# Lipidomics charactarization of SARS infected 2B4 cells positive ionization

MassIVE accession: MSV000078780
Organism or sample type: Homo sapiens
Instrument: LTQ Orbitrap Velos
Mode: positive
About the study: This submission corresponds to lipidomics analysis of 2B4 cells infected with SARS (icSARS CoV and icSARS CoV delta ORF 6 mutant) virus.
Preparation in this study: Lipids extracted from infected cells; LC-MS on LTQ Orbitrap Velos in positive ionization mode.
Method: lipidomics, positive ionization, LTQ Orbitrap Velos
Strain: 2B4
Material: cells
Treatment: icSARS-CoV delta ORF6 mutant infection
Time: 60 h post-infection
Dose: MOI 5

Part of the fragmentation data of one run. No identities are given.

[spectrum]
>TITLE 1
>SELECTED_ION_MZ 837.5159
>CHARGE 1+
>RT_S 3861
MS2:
183.998;65
339.981;96
445.468;489
463.469;1000
563.644;20
651.594;41
652.585;233
777.644;56
778.657;217
819.854;30
820.589;104

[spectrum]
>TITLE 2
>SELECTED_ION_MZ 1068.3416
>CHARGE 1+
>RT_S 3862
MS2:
149.044;450
167.054;152
196.876;33
209.010;55
221.082;1000
225.041;829
227.021;68
239.093;485
281.049;243
285.009;46
295.101;222
299.060;443
355.065;72
369.113;49
482.970;43
650.701;34
921.051;34

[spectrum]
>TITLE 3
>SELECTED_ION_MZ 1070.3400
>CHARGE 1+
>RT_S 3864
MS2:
221.027;404
222.032;145
248.997;98
264.964;54
281.086;467
282.129;185
283.082;194
295.009;895
296.048;340
297.143;309
369.072;1000
370.062;295
371.118;420
443.225;121
444.163;81
445.157;57
934.588;94
1053.180;141

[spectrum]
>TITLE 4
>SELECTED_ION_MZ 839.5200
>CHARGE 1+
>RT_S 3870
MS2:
184.118;31
340.072;105
340.963;68
341.946;100
445.455;426
446.474;318
447.483;467
463.463;773
464.484;552
465.486;1000
654.580;368
658.683;106
659.662;67
676.815;40
779.645;231
780.640;306
821.820;93
822.509;340

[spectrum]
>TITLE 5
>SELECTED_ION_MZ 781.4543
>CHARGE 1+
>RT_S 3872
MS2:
183.973;125
339.913;128
389.368;368
390.267;50
392.255;160
393.271;136
407.376;1000
420.257;72
421.350;82
510.510;53
627.600;84
640.588;213
656.754;76
657.705;69
721.483;257
722.525;248
763.816;195
764.488;226

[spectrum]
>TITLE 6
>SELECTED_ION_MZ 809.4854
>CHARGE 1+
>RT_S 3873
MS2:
183.994;516
339.968;109
417.439;444
435.427;1000
535.482;66
537.579;139
538.536;147
550.582;62
625.509;140
626.579;103
628.614;99
629.682;62
684.669;136
685.742;96
749.550;859
750.566;605
791.844;109
792.524;235

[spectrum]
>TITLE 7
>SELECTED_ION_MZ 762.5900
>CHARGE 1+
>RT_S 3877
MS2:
184.030;1000
185.027;239
186.027;101
378.343;33
577.560;284
621.680;35

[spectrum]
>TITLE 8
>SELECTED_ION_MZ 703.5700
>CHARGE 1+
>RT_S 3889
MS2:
183.985;1000
339.262;42
340.263;52
364.228;199
365.257;168
685.596;227

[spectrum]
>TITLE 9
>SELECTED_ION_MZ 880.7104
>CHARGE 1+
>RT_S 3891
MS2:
184.002;360
196.986;211
283.070;67
331.194;50
481.573;54
535.458;558
536.082;53
571.727;56
581.629;51
607.583;169
608.603;66
621.510;123
623.583;63
793.458;114
821.823;339
845.684;219
863.791;1000
880.700;172

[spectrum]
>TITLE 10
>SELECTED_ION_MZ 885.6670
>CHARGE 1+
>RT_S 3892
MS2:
124.999;35
184.072;1000
185.076;89
283.016;105
885.663;157

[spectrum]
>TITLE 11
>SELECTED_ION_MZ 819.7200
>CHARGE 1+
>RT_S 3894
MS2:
95.085;61
97.100;21
109.100;44
121.100;35
123.116;25
135.115;34
184.072;1000
185.076;143
186.076;36
463.214;40
520.438;40
521.452;34
522.456;57
547.467;48
548.471;108
550.487;26
574.486;62

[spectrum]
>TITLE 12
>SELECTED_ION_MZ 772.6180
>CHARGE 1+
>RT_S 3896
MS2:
184.011;1000
504.435;30
631.597;216
729.512;105
754.573;24

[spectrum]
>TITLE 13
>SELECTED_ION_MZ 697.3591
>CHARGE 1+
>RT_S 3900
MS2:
305.306;194
311.242;102
312.384;21
323.290;1000
340.039;198
573.498;129
599.525;66
641.759;40
678.678;183
679.732;343
680.369;878

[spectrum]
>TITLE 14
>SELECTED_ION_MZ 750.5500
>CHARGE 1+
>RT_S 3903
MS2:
184.026;70
185.099;29
266.233;23
359.251;75
361.262;161
364.249;1000
365.230;85
366.296;33
387.290;438
390.276;633
392.294;250
609.538;148
626.606;64
707.539;40
732.604;288

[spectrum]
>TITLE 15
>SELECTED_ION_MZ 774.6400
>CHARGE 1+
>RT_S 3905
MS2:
184.028;1000
185.042;24
385.261;55
390.279;158
589.650;35
633.606;128
731.545;120
756.655;38

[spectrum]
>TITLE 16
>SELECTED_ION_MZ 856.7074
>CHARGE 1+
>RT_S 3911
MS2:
184.022;1000
313.263;33
509.489;134
523.569;36
535.520;312
537.575;47
583.470;62
589.590;42
597.546;125
599.550;35
611.557;126
715.609;49
769.487;74
770.580;30
797.659;62
821.812;43
838.993;51
839.786;487

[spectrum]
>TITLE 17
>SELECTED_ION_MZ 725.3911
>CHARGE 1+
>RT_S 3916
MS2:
333.322;175
339.989;106
351.328;699
361.312;219
362.256;303
364.248;1000
365.248;812
519.594;55
542.486;31
584.595;28
601.605;101
627.469;68
666.527;804
681.582;37
682.557;122
706.878;107
707.649;354
708.375;420

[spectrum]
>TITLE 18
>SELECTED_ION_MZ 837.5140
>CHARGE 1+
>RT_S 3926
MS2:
183.996;109
339.964;119
445.450;485
463.456;1000
537.474;44
550.562;25
551.543;28
563.536;31
564.543;43
565.541;60
566.576;38
577.613;31
651.562;56
652.547;466
777.649;94
778.647;355
781.697;25
820.380;165

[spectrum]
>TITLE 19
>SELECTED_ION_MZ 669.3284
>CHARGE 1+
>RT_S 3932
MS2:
277.273;64
283.234;56
295.266;513
311.285;62
339.982;183
544.577;89
545.634;67
563.688;44
564.682;32
571.601;28
613.485;22
650.732;313
652.103;1000

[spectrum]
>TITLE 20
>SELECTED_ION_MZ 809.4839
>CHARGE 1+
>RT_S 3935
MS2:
184.003;273
339.980;123
417.418;488
435.428;1000
523.544;50
535.487;101
536.457;100
537.516;183
538.531;120
549.505;71
550.541;58
551.525;97
552.549;48
563.489;56
625.564;87
749.527;454
750.545;301
792.314;324

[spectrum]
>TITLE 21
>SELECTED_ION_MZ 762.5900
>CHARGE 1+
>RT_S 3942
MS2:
184.021;1000
185.012;233
186.007;90
378.249;41
577.543;335
621.700;45

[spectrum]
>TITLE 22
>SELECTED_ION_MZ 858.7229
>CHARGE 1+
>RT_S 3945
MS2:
184.035;1000
283.054;101
535.576;75
549.530;648
559.508;430
561.518;252
573.520;263
575.554;95
585.500;79
587.552;418
589.564;82
599.554;103
601.590;160
603.592;289
613.573;92
717.815;81
823.775;108
841.763;779

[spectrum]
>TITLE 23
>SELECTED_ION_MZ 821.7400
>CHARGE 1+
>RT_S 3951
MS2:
521.496;619
522.477;1000
523.125;55
547.510;34
548.532;69
549.525;399
550.515;774
575.545;281
576.541;643
603.561;89
604.570;240
803.781;27
804.754;344

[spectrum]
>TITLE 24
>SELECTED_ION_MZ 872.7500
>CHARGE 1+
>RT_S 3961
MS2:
523.490;53
524.501;136
525.493;115
549.484;129
550.511;194
551.531;191
573.509;418
575.534;181
597.536;27
598.516;133
599.528;164
601.552;332
603.561;218
625.542;24
626.557;97
627.540;165
837.780;60
855.773;1000

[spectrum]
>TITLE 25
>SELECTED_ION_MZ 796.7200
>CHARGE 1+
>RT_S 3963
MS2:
184.003;88
495.479;198
496.467;553
497.474;530
521.490;106
522.494;346
523.498;518
524.504;235
525.512;267
549.528;201
550.518;765
551.506;1000
577.554;48
578.575;173
579.551;275
655.601;62
737.568;65
779.730;246

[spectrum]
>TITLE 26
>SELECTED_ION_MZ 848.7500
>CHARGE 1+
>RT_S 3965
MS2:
547.527;196
548.526;586
549.529;646
550.550;61
551.547;72
574.658;22
575.552;333
576.553;825
577.550;1000
578.575;43
579.555;35
602.571;49
603.579;108
604.584;75
605.577;96
813.794;25
830.831;98
831.790;426

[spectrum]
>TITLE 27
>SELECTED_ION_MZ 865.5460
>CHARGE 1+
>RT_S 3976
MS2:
340.024;109
473.506;516
491.532;1000
847.373;26
848.551;105

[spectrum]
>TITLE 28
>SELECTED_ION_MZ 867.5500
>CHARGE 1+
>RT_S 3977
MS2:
339.960;109
341.007;52
341.945;74
473.508;476
474.510;308
475.517;554
491.531;876
492.545;539
493.523;1000
494.154;27
585.644;25
607.567;24
682.714;21
782.585;182
807.727;71
808.718;172
849.493;60
850.589;256

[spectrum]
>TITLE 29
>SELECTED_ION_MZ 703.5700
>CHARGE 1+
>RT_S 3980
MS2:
183.992;1000
339.243;42
340.244;44
364.257;192
365.229;191
647.605;20
685.579;221

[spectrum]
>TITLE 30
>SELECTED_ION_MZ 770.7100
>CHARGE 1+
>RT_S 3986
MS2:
95.085;60
109.100;38
123.116;29
184.072;1000
211.203;21
495.436;42
496.440;125
497.443;118
523.468;33
524.471;155
525.474;179
553.506;31

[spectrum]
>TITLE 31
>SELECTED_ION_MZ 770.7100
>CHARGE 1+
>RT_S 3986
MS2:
184.005;181
495.470;166
496.471;582
497.461;609
523.515;214
524.511;809
525.504;1000
551.505;37
552.532;141
553.523;195
629.568;190
711.574;40
727.504;28

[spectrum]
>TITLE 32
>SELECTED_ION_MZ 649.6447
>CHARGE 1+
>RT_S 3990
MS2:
141.154;295
155.031;306
169.093;411
183.126;366
197.169;433
211.164;351
225.170;316
239.173;562
253.235;470
267.240;296
281.295;173
297.248;467
337.307;640
339.245;148
375.388;947
393.375;1000
631.695;461
632.573;262

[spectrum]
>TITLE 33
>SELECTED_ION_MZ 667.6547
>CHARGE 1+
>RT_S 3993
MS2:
283.331;109
284.297;65
309.311;107
310.295;89
313.369;46
538.442;36
543.571;240
544.596;254
546.766;55
569.544;51
610.457;130
611.456;410
632.348;57
649.717;1000
650.565;117
658.197;49
659.006;286
659.671;110

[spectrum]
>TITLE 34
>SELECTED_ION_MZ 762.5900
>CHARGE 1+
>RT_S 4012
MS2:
184.019;1000
185.004;254
186.003;90
378.257;49
577.560;299
621.629;24
744.583;24
762.595;24

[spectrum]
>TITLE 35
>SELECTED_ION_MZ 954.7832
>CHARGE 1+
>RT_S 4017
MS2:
351.233;40
604.722;36
606.619;40
607.604;51
609.637;1000
611.560;51
625.532;257
626.606;462
627.681;39
650.647;49
671.513;483
672.626;899
673.591;56
695.662;40
697.566;912
818.629;45
937.324;107
937.950;563

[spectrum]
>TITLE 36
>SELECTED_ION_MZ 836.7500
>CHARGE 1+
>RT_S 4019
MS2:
535.494;271
536.508;725
537.513;810
549.513;242
550.528;792
551.541;930
562.528;566
563.523;959
564.552;871
565.552;1000
577.531;375
578.543;290
579.551;463
590.560;241
591.582;405
651.559;595
778.680;210
819.807;608

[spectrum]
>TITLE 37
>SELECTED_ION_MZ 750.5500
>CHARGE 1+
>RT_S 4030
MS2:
184.015;76
185.032;22
359.331;74
361.260;127
364.262;1000
365.328;85
366.383;27
387.280;442
390.255;612
392.299;263
609.565;167
626.500;40
707.654;39
732.585;271
733.649;21

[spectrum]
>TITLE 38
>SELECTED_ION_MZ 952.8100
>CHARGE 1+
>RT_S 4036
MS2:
314.223;28
603.562;83
604.590;199
605.568;216
651.592;80
652.579;288
653.586;385
917.843;52
934.922;30
935.848;1000
936.574;26

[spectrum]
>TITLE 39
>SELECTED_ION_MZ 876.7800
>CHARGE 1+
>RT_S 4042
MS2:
575.532;260
576.563;837
577.547;1000
603.596;151
604.582;419
605.579;522
841.785;21
859.818;403

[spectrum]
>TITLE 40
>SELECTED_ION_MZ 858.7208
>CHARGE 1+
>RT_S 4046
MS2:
183.998;1000
282.961;75
339.249;36
501.406;78
529.603;39
573.535;40
575.520;808
576.513;622
577.504;64
594.584;49
599.607;40
601.530;46
603.553;491
604.556;431
717.779;36
839.783;187
840.805;193
841.809;54

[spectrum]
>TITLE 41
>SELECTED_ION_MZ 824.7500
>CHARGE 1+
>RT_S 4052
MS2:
523.545;375
524.528;970
525.526;833
549.539;294
550.550;907
551.538;951
552.522;65
553.550;53
577.577;233
578.591;905
579.576;1000
806.781;62
807.786;244

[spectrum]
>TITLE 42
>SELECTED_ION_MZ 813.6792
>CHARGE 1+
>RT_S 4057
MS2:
184.016;1000
184.866;30
475.532;47
501.492;37
529.573;35
627.600;30
628.567;235
754.661;34
755.575;39
795.748;263

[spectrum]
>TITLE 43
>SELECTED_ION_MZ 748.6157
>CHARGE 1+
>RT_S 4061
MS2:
184.011;1000
185.014;136
186.006;55
266.271;36
364.241;783
385.284;285
390.350;46
563.710;23
605.680;29
607.686;257
730.562;130

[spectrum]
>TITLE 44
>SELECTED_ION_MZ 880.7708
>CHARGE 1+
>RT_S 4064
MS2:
311.190;42
535.542;1000
575.550;21
576.582;38
597.523;368
598.536;334
599.536;117
600.537;103
601.645;22
609.548;154
621.526;55
623.540;304
624.525;113
625.574;147
626.539;135
821.694;74
863.802;481

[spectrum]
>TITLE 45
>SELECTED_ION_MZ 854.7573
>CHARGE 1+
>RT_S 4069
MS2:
311.215;45
509.527;1000
549.533;26
571.501;303
572.518;159
573.539;40
577.562;27
595.511;40
597.520;484
598.526;136
599.531;271
600.544;140
601.528;28
609.557;133
625.568;51
626.555;30
795.773;22
837.804;339

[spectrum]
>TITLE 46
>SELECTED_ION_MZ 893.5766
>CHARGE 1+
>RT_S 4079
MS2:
340.003;90
417.507;20
501.578;664
519.576;1000
611.550;87
625.571;42
875.943;26
876.697;86

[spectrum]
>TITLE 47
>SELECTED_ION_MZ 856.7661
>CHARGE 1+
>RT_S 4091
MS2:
184.012;53
313.226;23
509.524;663
535.545;70
573.553;25
597.540;107
599.548;64
601.559;25
611.579;295
839.796;1000

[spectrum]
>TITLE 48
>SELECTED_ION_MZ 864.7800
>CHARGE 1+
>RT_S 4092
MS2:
550.547;126
551.534;115
563.556;272
564.554;902
565.565;1000
577.594;206
578.576;548
579.568;631
589.573;117
590.577;451
591.577;599
592.593;102
593.591;108
604.597;146
605.592;204
618.604;58
619.589;90
847.822;482

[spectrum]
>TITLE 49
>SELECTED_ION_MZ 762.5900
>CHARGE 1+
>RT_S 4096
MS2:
184.024;1000
184.993;263
186.032;111
378.292;29
577.535;253
621.701;35
744.828;22

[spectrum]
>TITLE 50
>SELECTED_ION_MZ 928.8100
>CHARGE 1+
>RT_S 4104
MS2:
315.282;20
577.597;62
578.580;189
579.576;171
604.690;27
605.620;29
626.666;21
627.583;47
628.589;114
629.599;148
653.649;25
654.623;123
655.622;148
893.960;55
911.001;26
911.863;1000
912.505;45

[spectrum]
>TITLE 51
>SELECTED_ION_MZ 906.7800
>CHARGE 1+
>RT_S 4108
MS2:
574.576;129
599.594;50
600.558;162
604.643;68
605.609;148
606.640;170
607.617;223
621.584;50
622.619;106
623.603;301
624.563;280
625.664;55
628.641;49
649.565;1000
650.573;494
651.524;50
847.681;125
889.958;219

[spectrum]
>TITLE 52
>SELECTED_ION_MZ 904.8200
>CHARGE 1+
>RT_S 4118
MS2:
603.584;267
604.574;893
605.528;1000
606.227;49
869.806;22
887.818;369

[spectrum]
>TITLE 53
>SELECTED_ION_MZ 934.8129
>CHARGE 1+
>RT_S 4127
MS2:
282.960;110
311.301;96
589.588;1000
623.653;117
625.638;111
626.611;168
635.678;223
649.540;91
650.587;170
651.682;397
652.607;944
653.628;94
654.646;93
674.608;283
675.649;302
677.586;75
916.784;101
917.983;996

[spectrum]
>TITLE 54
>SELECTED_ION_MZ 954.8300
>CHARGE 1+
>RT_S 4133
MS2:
313.305;22
314.257;30
605.677;78
606.607;197
607.583;194
627.568;33
631.598;38
651.595;26
652.576;159
653.601;203
654.603;140
655.621;197
919.857;40
937.846;1000
938.615;30

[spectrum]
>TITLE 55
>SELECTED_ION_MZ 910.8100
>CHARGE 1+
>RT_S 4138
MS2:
283.021;233
313.265;129
564.623;102
565.595;106
579.596;137
580.558;236
606.648;62
625.545;152
626.548;397
627.599;253
628.558;342
649.642;127
650.556;1000
651.608;114
653.705;103
654.582;228
892.786;272
893.813;215

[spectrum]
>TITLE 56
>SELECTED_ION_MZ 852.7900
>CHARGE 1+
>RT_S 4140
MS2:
524.542;37
525.537;21
549.562;24
550.584;60
551.601;254
552.584;540
553.556;355
577.617;347
578.592;1000
579.564;754
580.315;33
605.645;20
606.640;66
607.595;58
834.823;70
835.827;101

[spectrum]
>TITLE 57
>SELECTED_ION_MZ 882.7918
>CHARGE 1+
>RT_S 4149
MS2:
96.880;196
169.972;220
184.071;336
294.320;203
347.761;271
509.553;226
556.198;198
577.522;232
578.517;800
579.522;789
594.828;223
600.500;854
601.503;1000
604.531;365
605.537;386
626.514;484
627.517;548
747.179;205

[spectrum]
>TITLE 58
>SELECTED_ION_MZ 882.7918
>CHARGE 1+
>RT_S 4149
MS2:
537.559;651
538.565;1000
578.594;46
579.591;58
598.555;53
599.549;281
600.563;598
601.548;403
609.551;57
610.567;141
623.571;44
624.539;51
625.559;235
626.572;668
627.564;217
628.593;70
866.109;50
866.851;686

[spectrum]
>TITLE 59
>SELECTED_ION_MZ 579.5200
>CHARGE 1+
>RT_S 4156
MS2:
135.051;127
137.076;126
151.083;127
239.198;902
240.205;576
241.181;152
247.199;177
248.209;294
249.204;168
265.233;752
266.213;1000
267.210;786
314.249;210
315.273;168
321.280;130
322.255;267
323.268;178
505.522;240

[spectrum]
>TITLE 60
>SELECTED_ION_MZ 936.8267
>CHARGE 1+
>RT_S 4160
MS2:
283.014;61
313.302;100
589.585;263
591.639;131
606.584;56
637.652;183
650.591;31
651.679;119
652.702;140
653.720;36
654.632;130
676.620;207
677.585;62
679.765;47
919.089;103
919.891;1000
920.833;54
936.841;750

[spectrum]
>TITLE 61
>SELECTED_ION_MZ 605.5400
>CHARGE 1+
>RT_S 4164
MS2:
135.147;47
149.060;54
151.116;54
163.051;49
165.192;55
247.185;168
249.252;74
265.213;1000
266.212;144
267.218;420
293.203;78
321.211;205
322.230;50
323.324;40
340.294;45
341.284;149
531.537;149
549.497;56

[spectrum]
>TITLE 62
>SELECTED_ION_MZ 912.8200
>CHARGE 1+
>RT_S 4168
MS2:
282.986;143
554.563;83
563.584;103
564.664;101
565.658;88
605.678;103
606.608;137
627.614;377
628.565;1000
629.600;133
630.641;284
631.548;88
651.583;78
652.654;386
656.655;150
800.771;82
894.850;693
895.816;714

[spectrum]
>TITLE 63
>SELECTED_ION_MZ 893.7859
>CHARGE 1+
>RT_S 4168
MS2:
295.195;31
313.203;151
369.263;40
563.570;1000
577.552;30
579.560;35
580.635;26
592.568;34
593.569;67
594.595;54
611.566;480
619.601;31
620.609;28
637.572;86
651.574;261
653.588;179
875.842;87
876.867;38

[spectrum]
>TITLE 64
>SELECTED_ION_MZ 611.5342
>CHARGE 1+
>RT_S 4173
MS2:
155.068;146
213.157;110
215.169;87
225.183;262
263.286;198
281.195;770
295.223;1000
297.357;90
313.276;212
329.297;86
343.217;94
351.285;95
355.101;234
356.054;270
357.104;157
369.280;807
371.255;310
593.681;172

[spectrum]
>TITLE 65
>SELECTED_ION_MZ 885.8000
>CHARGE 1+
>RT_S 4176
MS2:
537.554;216
538.558;342
563.611;30
564.574;56
601.625;42
603.669;27
611.591;63
612.603;164
625.560;47
626.560;70
627.572;23
628.580;47
629.600;33
867.828;39
868.841;1000
869.620;29

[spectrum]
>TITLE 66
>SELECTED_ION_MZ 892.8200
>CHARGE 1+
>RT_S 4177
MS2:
564.568;67
565.535;61
577.600;134
578.578;402
579.581;430
590.585;141
591.598;404
592.603;896
593.609;1000
603.603;64
604.590;239
605.595;319
606.607;148
607.604;178
617.599;66
618.593;282
619.593;378
875.865;443

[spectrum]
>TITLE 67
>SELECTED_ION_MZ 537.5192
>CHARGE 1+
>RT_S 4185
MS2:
127.065;121
141.093;154
155.104;222
169.156;171
183.221;87
225.261;346
239.190;175
263.244;200
281.203;1000
282.106;97
297.231;283
307.275;79
308.319;195
309.267;108
504.076;157
519.492;157
520.182;562
521.126;185

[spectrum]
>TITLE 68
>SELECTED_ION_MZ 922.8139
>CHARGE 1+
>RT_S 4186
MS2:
311.256;50
548.525;59
577.507;1000
603.583;54
623.557;148
625.592;77
626.591;92
638.478;49
639.504;118
640.535;176
649.511;159
651.645;45
652.697;68
663.650;36
665.630;35
666.848;61
904.878;74
905.820;585

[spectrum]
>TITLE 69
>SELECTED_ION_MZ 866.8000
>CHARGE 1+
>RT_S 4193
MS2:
551.529;87
552.528;235
553.529;221
563.548;79
564.539;261
565.541;417
566.550;564
567.555;628
577.546;147
578.557;531
579.549;649
580.558;114
581.627;117
591.572;202
592.577;777
593.562;1000
607.577;106
849.832;256

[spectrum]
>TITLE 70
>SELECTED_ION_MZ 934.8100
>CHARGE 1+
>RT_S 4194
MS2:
602.649;136
604.761;93
605.693;143
606.609;193
607.670;102
625.672;152
633.712;180
634.702;289
635.662;163
649.557;1000
650.553;402
651.648;181
652.627;167
653.613;403
674.642;129
677.642;146
678.670;205
917.925;322

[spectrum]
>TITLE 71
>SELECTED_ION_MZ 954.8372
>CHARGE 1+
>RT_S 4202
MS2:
287.200;27
315.214;29
341.393;26
579.554;49
605.595;201
607.716;76
608.605;152
609.626;142
625.580;25
627.600;63
633.624;401
652.599;28
653.614;351
655.603;182
681.657;68
919.902;32
937.904;1000

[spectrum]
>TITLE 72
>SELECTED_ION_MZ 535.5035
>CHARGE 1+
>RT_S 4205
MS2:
121.154;121
123.154;140
135.085;162
137.164;127
141.104;176
155.158;246
169.134;154
219.242;173
225.219;273
237.191;192
281.202;1000
289.315;330
295.258;278
299.173;130
307.263;663
503.184;363
519.157;788
527.466;160

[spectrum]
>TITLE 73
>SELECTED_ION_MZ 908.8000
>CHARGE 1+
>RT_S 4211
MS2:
577.678;172
578.575;366
579.569;286
580.626;350
581.609;184
605.584;496
606.572;727
607.568;1000
608.622;972
609.583;543
623.584;231
625.481;241
626.562;241
627.563;488
634.675;300
635.689;179
651.574;179
891.848;571

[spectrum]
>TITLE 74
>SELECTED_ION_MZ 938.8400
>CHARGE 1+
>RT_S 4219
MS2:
313.332;159
369.409;120
591.570;220
592.682;537
593.694;534
607.623;141
608.692;205
626.578;76
639.603;202
651.669;85
652.567;112
653.562;323
654.687;591
655.664;135
656.689;107
678.627;326
920.872;289
921.866;1000
